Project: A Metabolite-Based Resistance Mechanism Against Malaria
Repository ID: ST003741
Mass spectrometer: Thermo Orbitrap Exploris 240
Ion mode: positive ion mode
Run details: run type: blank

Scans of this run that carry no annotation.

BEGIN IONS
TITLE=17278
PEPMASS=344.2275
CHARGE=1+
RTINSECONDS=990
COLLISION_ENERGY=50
71.131 740
73.138 717
85.694 877
89.060 999
103.218 639
106.879 673
151.531 674
END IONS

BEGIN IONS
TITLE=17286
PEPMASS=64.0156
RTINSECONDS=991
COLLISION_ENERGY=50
50.087 999
53.106 993
END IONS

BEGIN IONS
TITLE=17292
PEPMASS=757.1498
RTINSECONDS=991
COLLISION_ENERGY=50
84.081 891
110.071 999
281.146 799
461.743 606
END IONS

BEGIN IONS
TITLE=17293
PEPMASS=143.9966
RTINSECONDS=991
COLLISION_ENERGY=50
51.041 279
56.893 308
72.081 999
95.120 362
END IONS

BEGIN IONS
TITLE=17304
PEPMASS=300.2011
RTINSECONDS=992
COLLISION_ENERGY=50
55.027 846
79.301 999
92.397 919
248.995 883
END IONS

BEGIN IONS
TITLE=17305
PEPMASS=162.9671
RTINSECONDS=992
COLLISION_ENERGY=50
81.408 862
120.744 979
126.935 999
END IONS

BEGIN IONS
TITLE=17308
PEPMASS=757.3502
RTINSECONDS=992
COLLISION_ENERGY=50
110.071 999
120.081 630
480.721 726
751.610 707
END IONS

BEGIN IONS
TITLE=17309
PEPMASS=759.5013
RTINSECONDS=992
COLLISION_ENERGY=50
84.081 999
86.096 918
110.071 897
129.103 612
205.941 547
265.128 614
360.184 583
395.410 554
END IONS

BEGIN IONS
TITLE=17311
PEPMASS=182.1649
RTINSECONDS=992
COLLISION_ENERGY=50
54.987 999
93.538 943
END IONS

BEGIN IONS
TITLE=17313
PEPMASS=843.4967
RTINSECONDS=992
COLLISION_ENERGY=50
110.071 999
120.081 226
129.102 201
317.341 134
END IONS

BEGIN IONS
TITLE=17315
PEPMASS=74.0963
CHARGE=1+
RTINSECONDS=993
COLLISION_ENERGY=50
46.065 102
74.096 999
END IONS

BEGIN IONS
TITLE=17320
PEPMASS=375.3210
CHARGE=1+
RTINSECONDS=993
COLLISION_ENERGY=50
51.318 847
51.722 941
108.301 999
108.753 852
347.066 835
END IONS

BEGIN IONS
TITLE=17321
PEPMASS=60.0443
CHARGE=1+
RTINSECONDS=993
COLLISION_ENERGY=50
42.034 20
43.018 365
60.044 999
END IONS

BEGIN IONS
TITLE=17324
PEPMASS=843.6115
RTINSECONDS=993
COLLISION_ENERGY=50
94.177 223
110.071 999
120.081 373
126.272 192
129.103 289
131.305 212
299.528 189
END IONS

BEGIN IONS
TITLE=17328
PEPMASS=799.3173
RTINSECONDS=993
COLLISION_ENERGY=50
457.428 999
END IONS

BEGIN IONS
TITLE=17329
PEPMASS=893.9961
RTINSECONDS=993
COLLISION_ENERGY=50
109.098 253
110.072 999
129.103 239
209.016 263
574.469 226
END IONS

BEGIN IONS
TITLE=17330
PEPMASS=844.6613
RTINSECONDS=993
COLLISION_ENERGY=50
110.071 999
225.112 257
321.911 335
350.098 320
839.314 297
END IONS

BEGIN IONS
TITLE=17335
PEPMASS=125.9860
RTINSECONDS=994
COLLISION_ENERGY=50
60.103 354
84.960 999
88.152 474
94.576 421
107.695 411
END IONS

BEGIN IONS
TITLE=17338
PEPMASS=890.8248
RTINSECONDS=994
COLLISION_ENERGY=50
888.824 999
END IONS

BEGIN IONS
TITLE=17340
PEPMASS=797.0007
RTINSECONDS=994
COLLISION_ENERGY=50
465.749 999
END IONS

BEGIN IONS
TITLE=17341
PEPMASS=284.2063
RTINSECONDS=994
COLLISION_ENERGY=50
74.515 917
194.875 999
281.082 767
END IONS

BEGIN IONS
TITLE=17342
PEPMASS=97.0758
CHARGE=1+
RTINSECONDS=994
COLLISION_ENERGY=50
48.001 121
52.208 99
80.148 124
97.076 999
END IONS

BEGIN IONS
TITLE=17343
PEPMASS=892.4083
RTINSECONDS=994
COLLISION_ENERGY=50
110.072 999
415.282 406
545.849 364
546.930 390
578.107 358
795.957 400
866.764 423
END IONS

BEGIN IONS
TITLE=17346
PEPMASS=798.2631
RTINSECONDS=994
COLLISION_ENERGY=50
110.072 999
272.710 615
599.484 698
610.070 715
END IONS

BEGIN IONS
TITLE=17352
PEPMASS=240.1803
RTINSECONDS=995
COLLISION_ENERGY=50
64.030 967
85.146 958
158.384 999
201.491 850
END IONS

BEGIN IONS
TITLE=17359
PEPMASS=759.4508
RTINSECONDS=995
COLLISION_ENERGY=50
84.081 813
110.071 999
125.850 395
223.773 424
325.998 468
343.262 505
557.626 529
631.287 477
631.418 459
END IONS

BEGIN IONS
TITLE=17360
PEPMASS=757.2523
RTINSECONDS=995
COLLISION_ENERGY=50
86.097 559
110.071 999
299.257 521
359.780 506
674.966 474
END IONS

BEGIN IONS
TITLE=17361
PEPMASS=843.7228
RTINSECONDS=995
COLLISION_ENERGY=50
110.071 999
120.081 394
129.102 293
208.518 229
208.545 165
END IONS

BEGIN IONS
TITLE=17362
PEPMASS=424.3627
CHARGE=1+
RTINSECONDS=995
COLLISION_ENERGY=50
51.294 719
70.935 772
85.382 650
87.246 999
93.248 714
94.412 739
311.328 741
END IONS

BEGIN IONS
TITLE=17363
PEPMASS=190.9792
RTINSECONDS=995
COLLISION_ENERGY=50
43.150 844
44.113 749
71.584 839
96.369 886
104.177 932
141.015 999
END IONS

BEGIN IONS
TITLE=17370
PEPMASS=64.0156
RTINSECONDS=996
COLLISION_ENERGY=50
41.810 813
42.541 825
43.187 786
43.394 812
43.480 832
44.920 704
45.293 804
46.864 999
47.319 830
47.670 796
48.713 861
48.763 793
48.956 797
52.083 726
55.227 872
56.432 872
57.548 828
59.842 798
61.075 722
62.434 796
END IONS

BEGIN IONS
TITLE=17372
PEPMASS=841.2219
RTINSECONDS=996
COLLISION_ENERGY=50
841.228 999
1064.029 699
END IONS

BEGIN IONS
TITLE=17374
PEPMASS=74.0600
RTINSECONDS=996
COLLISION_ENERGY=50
46.065 999
74.060 92
END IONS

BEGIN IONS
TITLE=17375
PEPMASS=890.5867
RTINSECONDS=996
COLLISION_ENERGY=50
414.162 722
446.744 798
492.485 742
548.685 834
564.938 833
603.029 923
636.998 777
665.582 888
684.773 999
699.881 886
716.383 987
733.102 919
771.030 800
796.996 904
807.780 868
END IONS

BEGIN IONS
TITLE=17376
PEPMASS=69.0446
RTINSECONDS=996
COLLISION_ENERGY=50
40.524 94
41.778 88
45.601 89
46.622 87
47.934 70
48.023 78
49.955 84
50.258 97
50.451 86
51.151 86
54.699 94
54.893 82
55.975 81
56.120 95
57.337 100
59.794 91
60.716 91
63.011 80
63.269 98
64.090 88
65.706 98
69.045 999
END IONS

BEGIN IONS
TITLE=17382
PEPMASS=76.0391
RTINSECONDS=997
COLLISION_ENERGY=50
50.126 304
51.579 319
52.087 306
54.052 328
76.039 999
END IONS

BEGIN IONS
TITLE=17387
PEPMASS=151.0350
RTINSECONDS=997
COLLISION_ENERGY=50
43.030 175
45.033 999
57.974 172
60.075 150
82.013 242
110.009 301
123.874 181
128.019 271
148.821 156
END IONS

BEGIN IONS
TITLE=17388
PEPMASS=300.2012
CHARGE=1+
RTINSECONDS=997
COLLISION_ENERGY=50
80.779 999
108.502 982
113.199 955
END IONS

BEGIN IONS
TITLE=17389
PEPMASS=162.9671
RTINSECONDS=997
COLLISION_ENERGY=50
63.203 890
66.194 999
87.161 949
END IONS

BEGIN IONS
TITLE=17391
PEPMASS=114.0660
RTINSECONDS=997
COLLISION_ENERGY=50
44.050 735
72.081 540
114.066 999
END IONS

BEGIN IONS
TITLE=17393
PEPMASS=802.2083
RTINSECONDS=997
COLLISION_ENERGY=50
84.081 999
94.123 819
110.071 990
119.031 817
119.906 797
545.705 844
END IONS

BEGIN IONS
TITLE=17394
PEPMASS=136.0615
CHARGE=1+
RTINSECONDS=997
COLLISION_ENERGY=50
111.258 130
129.818 134
136.062 999
END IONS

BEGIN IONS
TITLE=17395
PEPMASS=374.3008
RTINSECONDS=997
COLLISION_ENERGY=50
50.275 709
53.039 774
63.620 711
75.558 802
89.158 999
94.700 805
141.239 779
152.225 937
198.798 838
END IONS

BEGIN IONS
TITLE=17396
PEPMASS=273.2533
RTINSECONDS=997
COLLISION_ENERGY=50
135.163 940
140.925 769
180.081 999
219.047 949
END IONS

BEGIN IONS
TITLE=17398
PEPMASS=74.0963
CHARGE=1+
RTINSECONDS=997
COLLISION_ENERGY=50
46.065 108
74.096 999
END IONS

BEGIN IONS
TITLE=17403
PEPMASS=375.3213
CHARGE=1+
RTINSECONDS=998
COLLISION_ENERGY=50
70.899 999
73.016 974
92.013 880
116.035 900
END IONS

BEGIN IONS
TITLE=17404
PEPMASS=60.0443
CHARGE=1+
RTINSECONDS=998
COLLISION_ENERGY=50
42.034 19
43.018 343
60.044 999
END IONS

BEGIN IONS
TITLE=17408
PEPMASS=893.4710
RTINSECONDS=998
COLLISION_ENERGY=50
402.169 761
416.397 876
419.693 781
431.717 825
434.067 967
443.103 796
459.266 935
464.803 913
483.120 855
545.458 853
574.878 943
578.736 999
629.457 738
635.782 800
680.580 725
707.253 813
725.945 770
832.543 987
END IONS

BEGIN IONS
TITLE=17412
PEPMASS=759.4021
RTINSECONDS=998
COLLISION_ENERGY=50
759.304 999
2194.853 653
4954.153 671
END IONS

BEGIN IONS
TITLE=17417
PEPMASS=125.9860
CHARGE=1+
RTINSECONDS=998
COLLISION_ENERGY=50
84.960 999
108.045 659
END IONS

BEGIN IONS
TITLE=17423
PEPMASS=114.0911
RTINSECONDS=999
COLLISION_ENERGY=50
44.049 999
72.081 263
98.051 171
114.091 584
END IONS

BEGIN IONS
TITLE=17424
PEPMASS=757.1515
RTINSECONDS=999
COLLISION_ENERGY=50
79.946 508
84.055 594
84.081 999
86.096 583
110.071 875
166.860 587
360.694 568
712.064 643
END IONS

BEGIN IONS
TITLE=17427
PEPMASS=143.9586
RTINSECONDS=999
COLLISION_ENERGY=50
72.081 999
94.328 593
99.919 575
131.800 739
END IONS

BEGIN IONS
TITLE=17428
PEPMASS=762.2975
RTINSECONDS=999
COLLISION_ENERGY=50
94.516 999
129.983 818
435.927 826
561.798 779
END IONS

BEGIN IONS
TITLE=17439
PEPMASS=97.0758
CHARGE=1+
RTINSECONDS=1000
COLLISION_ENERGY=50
43.015 121
43.459 170
44.520 120
54.518 148
59.701 125
83.042 133
97.076 999
END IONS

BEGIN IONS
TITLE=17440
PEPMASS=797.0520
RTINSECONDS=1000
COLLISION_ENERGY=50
400.105 797
653.732 999
END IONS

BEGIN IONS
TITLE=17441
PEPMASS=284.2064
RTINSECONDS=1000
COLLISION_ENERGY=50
51.728 743
63.728 713
72.697 859
76.686 763
94.247 708
97.548 754
106.632 768
124.504 999
155.752 689
155.988 710
165.193 744
223.864 722
END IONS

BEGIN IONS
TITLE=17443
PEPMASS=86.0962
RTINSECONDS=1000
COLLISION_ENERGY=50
86.060 473
86.096 999
END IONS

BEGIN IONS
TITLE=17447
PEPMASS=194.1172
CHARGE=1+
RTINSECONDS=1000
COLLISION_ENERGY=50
58.065 342
107.049 315
135.044 999
194.118 738
END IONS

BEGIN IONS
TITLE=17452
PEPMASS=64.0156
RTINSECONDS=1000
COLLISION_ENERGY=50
40.027 771
40.832 989
42.262 940
42.544 839
42.942 831
43.881 845
44.207 910
44.563 860
44.652 875
45.370 834
48.285 827
48.406 880
49.695 950
50.426 879
51.247 872
54.910 717
56.571 825
58.900 859
58.984 999
59.500 853
61.041 773
END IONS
